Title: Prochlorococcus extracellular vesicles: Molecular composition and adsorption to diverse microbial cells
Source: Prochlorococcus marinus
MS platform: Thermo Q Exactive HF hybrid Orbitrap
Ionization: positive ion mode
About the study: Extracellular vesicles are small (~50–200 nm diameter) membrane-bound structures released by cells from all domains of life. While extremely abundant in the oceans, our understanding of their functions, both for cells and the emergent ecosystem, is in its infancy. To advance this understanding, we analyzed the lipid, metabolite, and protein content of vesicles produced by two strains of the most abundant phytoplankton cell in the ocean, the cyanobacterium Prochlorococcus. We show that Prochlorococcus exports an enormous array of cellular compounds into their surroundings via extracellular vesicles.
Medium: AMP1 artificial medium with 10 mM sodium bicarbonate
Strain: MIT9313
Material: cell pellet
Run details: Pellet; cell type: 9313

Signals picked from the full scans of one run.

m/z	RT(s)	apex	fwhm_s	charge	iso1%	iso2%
283.974	536	1.9e5	12	-	-	-
139.062	536	1.5e5	17	-	-	-
377.160	536	1.3e5	11	-	-	-
285.071	536	9.1e4	8	-	-	-
181.059	536	6.4e4	6	-	-	-
415.211	536	6.4e4	15	-	-	-
353.107	536	5.6e4	4	-	-	-
198.062	537	5.0e5	13	-	-	-
149.046	537	3.6e5	12	-	-	-
331.137	537	3.6e5	8	-	-	-
239.139	537	3.5e5	84	1	8	-
306.178	537	3.5e5	11	-	-	-
148.062	537	3.3e5	13	-	-	-
243.287	537	2.5e5	94	-	-	-
281.977	537	2.4e5	12	-	-	-
204.028	537	2.3e5	8	-	-	-
127.050	537	1.9e5	16	-	-	-
259.589	537	1.8e5	5	-	-	-
137.046	537	1.8e5	14	-	-	-
353.119	537	1.6e5	8	-	-	-
129.102	537	1.3e5	63	-	-	-
172.080	537	9.0e4	7	-	-	-
224.059	537	8.8e4	11	-	-	-
92.037	537	7.2e4	59	-	-	-
270.148	537	6.9e4	14	-	-	-
124.051	538	5.0e5	13	-	-	-
125.035	538	3.1e5	12	-	-	-
229.081	538	3.0e5	13	-	-	-
183.075	538	2.1e5	14	-	-	-
165.521	538	2.0e5	12	-	-	-
97.040	538	1.9e5	20	-	-	-
612.411	538	1.8e5	13	-	-	-
166.626	538	1.6e5	13	-	-	-
94.040	538	8.8e4	13	-	-	-
183.037	538	8.7e4	31	-	-	-
186.038	538	8.4e4	8	-	-	-
224.062	538	6.9e4	8	-	-	-
358.968	538	6.9e4	8	-	-	-
269.039	538	6.4e4	7	-	-	-
138.077	539	4.3e5	12	-	-	-
